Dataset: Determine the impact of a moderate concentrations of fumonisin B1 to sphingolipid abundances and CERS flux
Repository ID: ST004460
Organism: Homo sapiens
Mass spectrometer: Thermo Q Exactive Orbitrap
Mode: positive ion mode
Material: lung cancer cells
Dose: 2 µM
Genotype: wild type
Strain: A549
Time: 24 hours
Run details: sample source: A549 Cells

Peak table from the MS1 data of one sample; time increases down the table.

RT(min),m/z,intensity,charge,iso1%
12.34,1522.165,8.9e5,-,-
12.34,846.639,6.3e5,1,57
12.34,1588.166,6.2e5,1,85
12.34,1466.147,5.3e5,-,-
12.34,1474.156,5.2e5,1,96
12.34,1553.114,4.9e5,-,-
12.34,781.619,4.0e5,-,-
12.34,517.447,3.9e5,-,-
12.34,783.627,3.6e5,-,-
12.35,1508.199,1.8e6,1,87
12.35,587.540,1.6e6,1,59
12.35,722.511,1.1e6,-,-
12.35,1490.152,1.0e6,1,110
12.35,1475.064,8.6e5,1,98
12.35,1546.116,4.6e5,-,-
12.35,1548.129,4.4e5,-,-
12.35,789.649,4.3e5,-,-
12.36,1409.054,1.5e6,1,95
12.36,896.293,1.5e6,1,38
12.36,1538.152,1.4e6,1,81
12.36,1575.214,1.0e6,-,-
12.36,767.632,8.3e5,-,-
12.36,887.664,7.1e5,-,-
12.36,548.540,5.8e5,-,-
12.36,1537.761,4.8e5,-,-
12.36,1503.095,3.7e5,-,-
12.37,1524.190,1.9e6,1,77
12.37,579.535,1.4e6,1,58
12.37,742.650,1.2e6,-,-
12.37,1447.029,6.5e5,1,104
12.37,1433.052,4.2e5,-,-
12.37,566.551,4.0e5,-,-
12.38,327.078,1.6e6,-,-
12.38,800.557,1.2e6,1,55
12.38,1586.240,1.1e6,-,-
12.38,816.588,1.1e6,-,-
12.38,383.141,1.1e6,-,-
12.38,1523.171,7.6e5,-,-
12.38,1424.036,5.6e5,-,-
12.38,1552.168,5.5e5,1,85
12.38,910.630,5.3e5,-,-
12.38,1457.053,5.2e5,1,118
12.38,846.600,4.7e5,-,-
12.38,924.793,1.9e6,1,26
12.38,1325.901,1.8e6,1,86
12.38,816.691,9.9e5,1,82
12.38,1534.217,9.3e5,1,98
12.38,1134.788,6.4e5,-,-
12.38,835.669,3.7e5,-,-
12.39,721.507,1.9e6,-,-
12.39,320.170,1.8e6,-,-
12.39,1415.007,1.4e6,1,83
12.39,701.409,1.4e6,-,-
12.39,820.586,1.3e6,1,45
12.39,1564.166,1.2e6,-,-
12.39,1498.161,1.1e6,1,93
12.39,1526.094,1.1e6,1,81
12.39,708.512,9.7e5,1,58
12.39,1435.067,8.8e5,1,99
12.39,1536.134,7.5e5,1,97
12.39,361.273,7.2e5,-,-
12.39,1363.857,6.8e5,1,77
12.39,1511.216,6.0e5,-,-
12.39,503.431,4.4e5,-,-
12.39,370.355,3.3e5,-,-
12.40,1512.137,1.0e6,1,96
12.40,807.635,9.8e5,-,-
12.40,1590.181,8.3e5,1,96
12.40,1546.263,7.4e5,1,80
12.40,484.282,7.0e5,-,-
12.41,392.292,1.1e6,-,-
12.41,784.622,1.0e6,1,43
12.41,392.192,9.0e5,-,-
12.41,793.703,7.3e5,-,-
12.41,972.802,7.2e5,1,74
12.41,1502.089,4.8e5,-,-
12.41,790.515,4.7e5,-,-
12.41,731.579,3.6e5,-,-
12.42,523.472,2.0e6,1,40
12.42,1565.172,1.3e6,-,-
12.42,860.615,1.2e6,1,81
12.42,558.509,1.1e6,-,-
12.42,1262.057,1.1e6,1,72
12.42,1520.103,6.3e5,-,-
12.42,802.575,5.2e5,-,-
12.42,796.523,4.3e5,-,-
12.42,842.604,4.3e5,-,-
12.43,1199.842,9.0e5,1,93
12.43,1518.179,5.3e5,-,-
12.43,553.369,5.3e5,-,-
12.44,1522.118,1.5e6,1,107
12.44,621.592,1.2e6,1,60
12.44,624.236,9.5e5,-,-
12.44,1582.216,6.3e5,1,87
12.44,1550.146,3.4e5,-,-
12.44,1473.046,3.1e5,-,-
12.45,850.634,1.8e6,-,-
12.45,580.593,7.6e5,-,-
12.45,743.654,7.5e5,-,-
12.45,1563.157,5.4e5,-,-
12.45,793.554,4.3e5,-,-
12.45,1584.235,1.9e6,1,83
12.45,805.359,1.9e6,1,38
12.45,1451.064,1.7e6,1,100
12.45,1560.233,1.6e6,1,64
12.45,1626.242,1.3e6,1,100
12.45,563.589,6.9e5,-,-
12.45,1532.160,6.6e5,1,74
12.45,598.604,5.6e5,-,-
12.45,1474.050,4.7e5,-,-
12.45,794.556,4.2e5,-,-
12.46,589.567,1.4e6,1,54
12.46,827.576,1.2e6,-,-
12.46,1387.220,6.3e5,1,75
12.46,1475.125,6.1e5,1,98
12.46,1509.165,6.1e5,1,104
12.46,1519.186,4.4e5,-,-
12.46,1615.244,2.9e5,-,-
12.47,613.556,1.3e6,1,43
12.47,1548.194,1.0e6,1,101
12.47,1598.208,7.0e5,1,115
12.47,800.107,6.3e5,-,-
12.47,846.670,5.2e5,-,-
12.47,1587.242,4.7e5,-,-
12.47,938.664,3.9e5,-,-
12.47,1573.196,3.3e5,-,-
12.48,1516.124,1.8e6,1,92
12.48,1600.225,1.7e6,1,98
12.48,1502.140,1.5e6,1,56
12.48,815.663,9.8e5,1,50
12.48,551.551,4.7e5,-,-
12.48,371.316,4.3e5,-,-
12.48,1608.233,3.5e5,-,-
12.48,1694.372,3.5e5,-,-
12.49,1525.137,1.2e6,1,91
12.49,1556.161,9.4e5,1,119
12.49,1508.162,7.0e5,-,-
12.49,1588.219,4.8e5,-,-
12.49,1477.133,4.0e5,-,-
12.49,2240.707,3.7e5,-,-
12.50,1566.183,1.5e6,1,93
12.50,1514.112,7.3e5,1,121
12.50,857.675,6.0e5,1,56
12.50,1194.417,4.2e5,-,-
12.50,1677.261,3.1e5,-,-
12.51,1584.189,6.0e5,1,144
12.51,637.556,5.8e5,1,55
12.51,656.570,5.1e5,-,-
12.51,828.578,4.9e5,-,-
12.51,1599.279,4.8e5,-,-
12.51,1557.231,4.1e5,-,-
12.51,892.602,4.0e5,-,-
12.51,1505.172,3.8e5,-,-
12.51,800.598,3.0e5,-,-
12.51,1919.447,2.9e5,-,-
12.52,889.678,7.2e5,1,79
12.52,1544.152,6.0e5,-,-
12.52,988.730,5.0e5,-,-
12.52,751.525,3.8e5,-,-
12.52,791.537,3.8e5,-,-
12.52,703.575,3.3e5,-,-
12.52,886.584,3.2e5,-,-
12.52,847.642,2.9e5,-,-
12.52,781.639,2.8e5,-,-
12.52,1507.147,2.7e5,-,-
12.52,536.165,2.5e5,-,-
12.52,812.602,1.0e6,-,-
12.52,893.779,6.3e5,-,-
12.52,1463.125,4.1e5,-,-
12.52,1564.219,3.9e5,-,-
12.52,1522.170,3.0e5,-,-
12.53,655.566,9.1e5,-,-
12.53,1600.281,6.3e5,1,109
12.53,818.567,3.9e5,-,-
12.53,736.577,3.6e5,-,-
12.53,541.407,3.4e5,-,-
12.53,1542.139,3.2e5,-,-
12.53,1611.210,2.4e5,-,-
12.54,771.561,7.4e5,-,-
12.54,943.716,2.7e5,-,-
12.54,910.630,2.5e5,-,-
12.54,628.539,2.2e5,-,-
12.55,1276.355,9.5e5,1,107
12.55,872.771,7.1e5,1,58
12.55,1521.157,5.4e5,-,-
12.55,1652.257,2.7e5,1,116
12.56,1602.241,2.0e6,1,109
12.56,1561.197,1.4e6,1,71
12.56,802.349,7.3e5,1,47
12.56,1583.179,4.0e5,-,-
12.56,775.321,2.2e5,-,-
12.57,766.575,2.0e6,1,51
12.57,761.653,1.7e6,1,45
12.57,589.480,7.5e5,1,43
12.57,844.619,5.9e5,1,52
12.57,876.650,4.5e5,1,78
12.57,575.540,3.2e5,-,-
12.57,785.627,3.1e5,-,-
12.57,692.634,2.1e5,-,-
12.58,794.568,1.7e6,1,55
